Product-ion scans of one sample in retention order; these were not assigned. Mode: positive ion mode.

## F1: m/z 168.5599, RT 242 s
77.038 39
79.072 30
83.048 31
85.939 41
97.067 49
104.906 40
105.033 100
109.101 67
115.002 27
115.950 33
130.998 28
133.097 38
139.008 28
141.123 28
147.085 38
148.823 34
149.095 38
149.968 38
151.068 30
151.097 31
154.057 28
166.053 41

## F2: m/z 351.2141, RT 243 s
109.105 6
110.104 6
132.087 6
149.134 6
159.115 6
163.111 6
165.129 11
175.088 6
190.009 6
193.084 6
193.122 10
199.150 9
245.112 7
247.102 6
251.125 6
261.218 6
273.151 6
287.146 6
291.128 8
304.738 6
349.199 18
351.214 100

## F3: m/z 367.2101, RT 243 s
96.090 8
105.030 9
107.087 9
113.059 12
125.096 9
151.112 8
153.088 11
163.111 10
171.031 8
193.087 9
199.158 8
269.078 10
277.221 17
282.111 8
295.224 11
347.188 10
349.200 23
351.256 15
365.142 12
365.188 8
365.228 26
367.208 100

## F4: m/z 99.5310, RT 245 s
98.970 92
99.047 100
99.946 94

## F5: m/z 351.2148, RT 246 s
105.034 15
105.066 19
114.092 27
161.129 15
177.131 18
180.108 20
180.140 14
213.095 17
213.116 14
222.094 16
223.136 15
239.129 23
251.116 17
258.100 15
259.132 17
281.881 18
293.178 41
333.215 23
349.158 23
349.197 45
349.251 17
351.214 100

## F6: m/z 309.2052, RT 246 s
81.072 34
93.069 21
99.086 22
109.064 25
127.073 21
133.106 29
147.118 23
153.093 24
160.119 24
163.073 19
165.092 27
179.140 22
191.144 23
209.157 32
219.091 17
275.206 19
291.198 68
292.201 18
293.173 21
293.211 26
307.187 32
309.202 100

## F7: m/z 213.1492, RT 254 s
81.071 21
85.029 18
93.069 27
95.089 14
96.088 12
107.086 15
111.082 14
121.103 27
133.102 24
135.079 17
135.115 32
147.116 13
149.132 58
150.066 17
159.116 31
167.142 18
171.108 14
177.128 53
195.138 100
196.142 21
201.102 15
213.151 54

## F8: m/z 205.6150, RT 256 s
130.045 5
133.051 5
135.056 9
141.059 5
142.140 5
144.076 7
148.085 9
159.099 6
164.081 6
167.091 6
170.094 6
171.106 7
172.109 6
176.095 27
180.045 6
185.101 21
186.106 11
194.107 100
195.105 6
198.130 6
203.111 51
204.115 9

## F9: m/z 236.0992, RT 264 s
82.025 58
97.066 53
105.037 39
115.081 46
125.099 49
131.004 33
149.134 34
150.097 36
161.094 38
163.075 67
177.087 40
205.111 32
209.052 42
209.088 39
212.117 34
213.039 56
213.094 36
215.090 33
219.133 34
227.062 60
227.139 36
236.098 100

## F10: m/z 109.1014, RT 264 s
97.032 42
109.101 100

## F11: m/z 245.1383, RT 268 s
83.082 35
97.101 30
98.098 37
99.081 36
105.033 52
125.096 30
127.074 29
151.039 35
152.062 32
181.094 30
187.026 32
190.155 37
193.097 42
202.101 30
209.119 32
211.105 31
211.160 28
214.118 28
224.084 28
225.097 32
227.123 31
245.139 100

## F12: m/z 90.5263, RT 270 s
79.017 62
81.013 91
87.963 100
88.021 66
88.096 39
88.109 32
88.124 68

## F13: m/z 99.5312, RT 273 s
79.017 93
96.008 41
97.025 100
98.029 89

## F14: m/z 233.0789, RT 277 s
86.062 10
86.095 8
93.068 8
113.103 10
123.041 8
127.067 11
157.049 10
163.007 8
172.097 17
173.095 8
179.120 8
181.044 8
187.145 9
192.147 8
194.104 9
197.154 9
209.059 14
210.103 12
215.134 10
225.073 9
225.118 8
233.079 100

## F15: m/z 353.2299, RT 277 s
105.036 8
109.067 8
127.119 8
160.973 7
161.094 6
165.092 9
177.095 7
213.116 7
225.133 7
243.059 8
251.125 6
287.126 6
287.196 6
291.191 7
292.198 6
303.126 7
309.130 6
319.214 7
333.205 8
337.201 10
351.214 43
353.231 100

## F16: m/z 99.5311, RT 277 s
79.014 88
87.002 100
97.028 74
97.992 77

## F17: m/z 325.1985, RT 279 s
95.050 73
97.067 56
98.061 41
107.086 58
123.081 69
125.097 47
133.100 69
134.103 48
139.115 46
151.082 47
167.119 44
189.111 43
195.069 42
211.135 48
215.097 44
220.119 42
237.147 78
263.208 54
295.124 56
307.191 52
309.203 100
325.200 90

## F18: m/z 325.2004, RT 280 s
97.104 75
105.071 49
111.078 49
111.118 46
135.117 61
143.088 44
145.049 45
153.132 68
155.107 58
163.111 61
181.086 47
215.154 47
229.121 43
291.198 100
301.146 47
303.171 45
307.194 63
307.231 99
309.203 47
323.183 83
323.223 51
325.197 60

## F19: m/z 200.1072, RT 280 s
81.989 37
93.072 50
99.081 38
111.118 46
115.078 34
125.061 48
135.079 33
137.131 35
139.118 35
140.043 41
143.080 34
146.109 41
158.045 45
163.147 61
165.085 37
167.056 46
169.128 37
176.086 48
177.074 44
183.136 39
193.041 37
200.111 100

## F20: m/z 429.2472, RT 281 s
108.094 19
125.094 27
130.086 20
161.081 19
171.101 40
173.099 27
227.125 29
230.115 20
243.066 23
266.086 22
297.143 21
325.218 19
339.147 19
348.184 21
369.202 22
378.278 24
392.254 19
393.274 21
395.245 22
395.284 38
411.242 30
429.249 100

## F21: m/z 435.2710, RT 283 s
132.916 5
155.110 5
183.069 5
223.128 5
227.127 8
229.145 11
245.142 12
249.086 5
250.160 4
271.136 8
293.152 4
319.186 5
358.239 5
377.225 4
399.237 7
415.276 4
417.267 4
419.245 4
433.173 9
433.216 10
433.250 7
435.271 100

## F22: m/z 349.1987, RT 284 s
81.068 17
83.088 42
99.045 17
155.107 22
157.087 21
165.052 25
165.088 17
176.078 18
183.098 17
217.145 24
221.073 17
232.071 19
234.092 17
293.116 17
305.179 27
311.224 23
320.204 18
333.218 23
341.700 18
347.184 26
347.223 18
349.197 100

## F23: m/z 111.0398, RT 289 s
79.016 34
87.006 27
88.023 31
93.070 22
97.012 23
97.028 100
99.016 24
107.956 22

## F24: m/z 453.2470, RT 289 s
95.084 30
121.064 18
123.125 23
125.096 26
127.077 21
131.989 18
215.951 18
219.139 23
227.122 45
245.156 20
258.123 19
276.149 23
283.087 19
283.151 19
358.216 21
393.251 19
403.148 22
433.239 27
437.222 19
451.231 27
451.263 43
453.244 100

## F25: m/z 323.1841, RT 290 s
95.086 46
111.079 54
125.097 58
139.111 37
165.089 85
168.072 41
185.030 42
199.139 35
204.130 36
211.079 41
221.106 37
228.111 38
248.993 36
261.147 45
276.142 40
289.181 41
303.188 59
305.200 40
307.199 35
307.229 36
321.173 100
323.187 87

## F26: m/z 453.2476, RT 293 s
123.085 11
133.087 12
137.094 13
154.101 10
163.086 10
183.106 15
235.126 10
245.146 10
250.158 10
265.138 14
269.130 9
291.047 9
298.158 10
305.126 14
313.268 9
333.132 10
337.260 9
364.216 10
373.260 10
431.117 11
451.262 19
453.244 100

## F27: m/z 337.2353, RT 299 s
95.087 14
110.100 13
111.116 13
135.118 12
150.043 16
167.105 12
179.189 12
188.156 15
211.065 12
231.087 13
237.098 13
283.124 15
289.097 22
308.135 12
318.172 13
319.225 12
319.293 14
321.140 12
321.199 13
325.157 14
335.227 18
337.234 100

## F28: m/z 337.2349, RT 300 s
85.042 15
89.063 16
136.088 16
176.049 18
177.088 15
188.071 16
189.114 16
199.046 16
227.067 21
230.103 15
238.125 16
260.156 17
279.224 23
289.195 17
294.152 15
307.664 15
308.672 16
321.240 21
329.167 15
335.178 31
335.221 37
337.233 100

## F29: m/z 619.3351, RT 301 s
122.051 44
169.089 44
214.120 62
227.127 89
245.143 49
298.155 53
307.215 51
309.197 46
317.175 62
347.183 44
375.176 50
431.228 55
460.306 48
555.316 51
556.321 78
581.334 55
583.297 80
599.337 43
600.432 43
601.316 84
603.387 44
617.361 100

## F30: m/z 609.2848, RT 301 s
117.094 10
132.103 11
197.085 13
209.080 14
227.129 15
243.136 10
292.140 12
297.202 10
327.197 17
367.239 10
371.206 10
375.230 10
421.182 10
423.197 11
425.208 12
435.192 15
549.235 12
589.462 10
603.827 10
607.328 21
607.383 15
609.287 100

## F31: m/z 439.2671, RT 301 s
87.907 40
111.116 29
127.117 40
131.086 30
140.088 29
164.114 39
219.165 31
236.083 32
279.217 29
319.198 29
327.229 38
336.224 31
411.752 35
415.160 31
421.210 31
421.298 29
425.198 33
429.748 39
437.210 41
437.248 45
437.255 40
439.262 100

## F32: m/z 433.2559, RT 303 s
82.094 15
95.866 12
124.091 12
130.059 12
133.064 64
134.070 24
135.086 13
151.076 21
203.149 11
214.074 12
235.113 13
247.122 17
257.083 12
268.143 12
275.181 11
279.227 16
297.133 22
299.197 16
415.229 12
416.232 12
431.245 36
433.258 100

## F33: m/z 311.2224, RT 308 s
99.044 81
122.106 63
123.117 58
135.082 100
135.118 54
147.114 94
149.096 54
155.087 59
157.084 90
171.105 61
190.116 55
195.134 55
211.076 54
211.119 64
253.189 76
276.205 73
277.217 54
293.174 59
293.211 99
294.206 58
295.224 67
309.193 67

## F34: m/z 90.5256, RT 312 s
79.520 47
88.023 100

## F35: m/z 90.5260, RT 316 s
79.019 100
79.069 24
87.006 42
88.023 94

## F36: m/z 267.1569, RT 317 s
123.114 14
125.096 66
145.064 13
162.064 16
175.111 14
178.053 15
185.089 15
186.040 14
191.102 15
198.082 15
203.137 17
211.938 14
222.189 15
227.087 14
236.080 14
245.097 13
245.152 18
248.128 14
249.189 14
259.134 14
260.085 15
267.155 100

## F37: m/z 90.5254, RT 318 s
79.021 73
88.023 100
88.081 21

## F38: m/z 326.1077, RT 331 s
93.078 5
97.065 5
99.080 7
101.064 6
105.034 34
126.102 5
143.069 5
149.060 98
190.041 5
193.124 5
209.125 5
225.058 7
251.081 6
252.079 6
265.227 5
269.099 5
303.066 6
307.263 6
309.240 9
310.252 5
324.217 5
326.107 100

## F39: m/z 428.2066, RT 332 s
114.092 100
115.093 8
149.060 15
213.164 5
305.109 4
426.162 18

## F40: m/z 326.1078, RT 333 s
105.034 88
106.038 14
107.086 17
125.101 10
139.080 8
149.061 100
150.061 16
153.120 8
173.136 8
175.151 8
204.133 8
207.048 12
209.156 8
234.066 9
268.062 12
285.059 9
291.198 8
291.234 15
305.070 8
309.235 17
317.699 8
326.108 92

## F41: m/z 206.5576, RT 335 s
102.974 7
105.034 100
134.085 7
150.980 9
152.054 7
157.893 9
160.992 30
166.127 7
172.984 7
173.115 8
179.003 24
184.185 7
186.051 9
194.109 8
195.049 62
196.049 18
196.126 11
197.013 20
198.026 17
203.108 8
204.054 59
205.057 8

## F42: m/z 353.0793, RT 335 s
93.068 33
109.105 34
111.081 33
112.110 35
114.091 34
123.123 33
149.058 55
149.139 40
150.063 47
150.141 34
172.094 33
174.040 46
174.912 38
177.130 37
184.085 39
215.183 36
226.077 36
241.153 36
285.064 38
324.122 35
332.132 40
353.078 100

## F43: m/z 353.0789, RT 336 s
114.089 33
119.069 35
119.091 33
149.136 33
163.150 29
181.132 34
197.015 29
197.847 32
199.068 32
211.206 34
217.118 29
227.127 31
235.167 31
239.132 38
245.034 36
254.155 33
319.237 36
331.136 33
335.169 35
337.242 31
351.213 36
353.078 100

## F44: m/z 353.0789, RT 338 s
91.052 93
95.080 50
117.079 68
133.108 59
145.102 60
151.141 49
153.130 53
165.129 54
173.092 48
179.109 49
191.102 48
206.166 65
239.132 55
252.141 54
262.222 47
291.193 53
291.231 82
332.208 55
337.235 59
351.218 86
351.255 48
353.081 100

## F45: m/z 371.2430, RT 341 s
97.104 8
101.067 7
105.034 7
125.097 13
127.112 7
149.061 100
157.157 8
160.134 8
187.112 10
190.130 8
195.061 8
210.159 8
227.131 13
238.094 7
259.204 7
295.222 7
352.283 7
366.333 8
369.277 10
369.322 7
369.728 8
371.245 53

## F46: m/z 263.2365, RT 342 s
93.071 87
95.085 53
96.092 77
119.084 51
123.118 55
133.102 82
135.079 62
147.117 83
149.095 63
151.112 51
151.146 50
153.125 53
185.133 61
189.166 58
218.818 59
222.103 65
222.145 97
235.057 57
245.225 100
251.115 53
253.133 70
253.164 84

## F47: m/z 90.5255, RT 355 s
79.019 41
79.090 7
80.019 10
88.023 100

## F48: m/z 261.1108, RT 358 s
95.044 12
119.047 13
135.945 8
141.090 16
143.109 10
145.109 15
155.144 14
159.114 10
176.099 15
179.000 11
179.040 10
180.149 10
184.103 7
187.115 7
190.114 11
191.110 10
204.178 10
205.097 8
219.080 9
245.106 10
250.089 12
261.114 100

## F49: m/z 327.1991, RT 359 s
95.085 22
119.050 30
149.060 68
149.132 21
156.994 51
163.077 100
171.009 23
190.130 21
213.048 21
223.078 33
224.087 22
227.112 22
245.078 22
251.072 28
266.139 36
279.111 29
285.165 33
306.128 23
307.664 24
311.231 23
325.326 24
327.199 94

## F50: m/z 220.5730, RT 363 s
105.034 100
106.039 8
153.071 10
160.990 30
166.997 8
179.002 24
181.009 7
191.021 12
196.048 11
196.081 10
197.011 38
197.107 7
197.227 8
198.012 7
200.130 7
204.184 9
209.015 9
209.065 53
210.063 16
211.068 7
212.993 7
215.020 23

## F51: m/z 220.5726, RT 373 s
82.868 7
105.034 100
106.036 13
131.006 7
133.101 6
134.991 9
150.982 7
160.990 43
162.997 9
163.076 36
179.001 36
180.008 8
189.139 7
191.015 7
197.011 66
200.054 7
209.064 96
209.128 9
210.068 15
212.981 7
215.025 24
218.074 15

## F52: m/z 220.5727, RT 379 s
105.035 100
106.039 16
109.107 17
148.976 13
160.992 25
163.075 35
178.979 10
179.003 25
194.977 11
195.975 14
197.012 21
197.045 14
200.051 10
203.179 11
209.030 10
209.065 75
210.075 20
212.073 10
213.086 12
215.024 19
217.086 14
218.070 31

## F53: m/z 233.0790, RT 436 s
87.044 11
112.074 8
116.068 8
158.079 7
160.991 9
163.091 8
172.099 18
179.104 8
216.167 19
217.098 11
220.137 11
233.080 100

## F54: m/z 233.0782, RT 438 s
105.038 10
158.085 9
164.083 8
172.098 29
188.025 11
199.916 5
205.869 5
233.078 100

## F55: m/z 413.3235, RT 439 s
95.085 5
99.044 5
117.055 6
133.099 5
135.119 6
143.104 5
149.139 6
159.114 5
163.118 5
183.113 6
185.136 6
211.148 8
239.182 6
255.206 5
269.183 5
270.198 6
276.281 5
393.349 6
411.183 5
411.303 6
411.366 27
413.324 100

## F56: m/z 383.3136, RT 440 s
85.100 5
123.043 4
123.077 7
169.061 5
177.011 6
189.132 5
199.181 5
219.142 4
227.025 4
227.193 4
230.152 5
251.197 5
279.224 5
329.210 5
335.182 4
349.313 4
350.179 5
352.684 5
361.274 5
365.295 5
367.346 5
383.313 100

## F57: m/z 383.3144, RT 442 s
95.085 4
97.102 4
105.067 5
109.066 4
117.071 4
119.086 5
159.117 4
161.142 6
177.125 7
181.033 5
191.181 4
254.159 4
338.334 4
347.287 4
349.194 4
354.325 4
365.245 4
366.310 4
381.347 6
381.379 6
381.417 4
383.313 100

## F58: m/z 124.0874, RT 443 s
102.086 4
124.088 100

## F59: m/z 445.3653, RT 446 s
125.076 18
176.118 21
194.129 19
209.114 18
209.145 19
259.036 21
285.249 26
311.284 18
340.275 19
381.317 21
389.175 19
409.352 26
425.334 29
427.320 33
427.355 57
428.321 19
428.353 18
429.337 18
429.379 20
443.339 100
443.399 20
445.364 58

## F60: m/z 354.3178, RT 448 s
77.003 47
99.062 46
109.099 52
111.115 34
117.076 35
143.104 42
155.149 42
161.129 40
166.063 41
181.186 42
187.148 35
194.162 33
209.079 32
222.198 35
224.174 35
225.220 34
240.092 56
281.241 32
310.322 35
331.305 89
332.308 44
354.316 100

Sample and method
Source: Homo sapiens
Instrument: maXis (Bruker Daltonics maXis series)
Study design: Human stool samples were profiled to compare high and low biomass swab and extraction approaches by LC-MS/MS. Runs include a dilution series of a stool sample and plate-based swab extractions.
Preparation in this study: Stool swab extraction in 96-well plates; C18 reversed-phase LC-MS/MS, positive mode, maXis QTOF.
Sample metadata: material: human stool
Project: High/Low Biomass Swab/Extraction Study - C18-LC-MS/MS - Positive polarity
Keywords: HighBiomass, LowBiomass
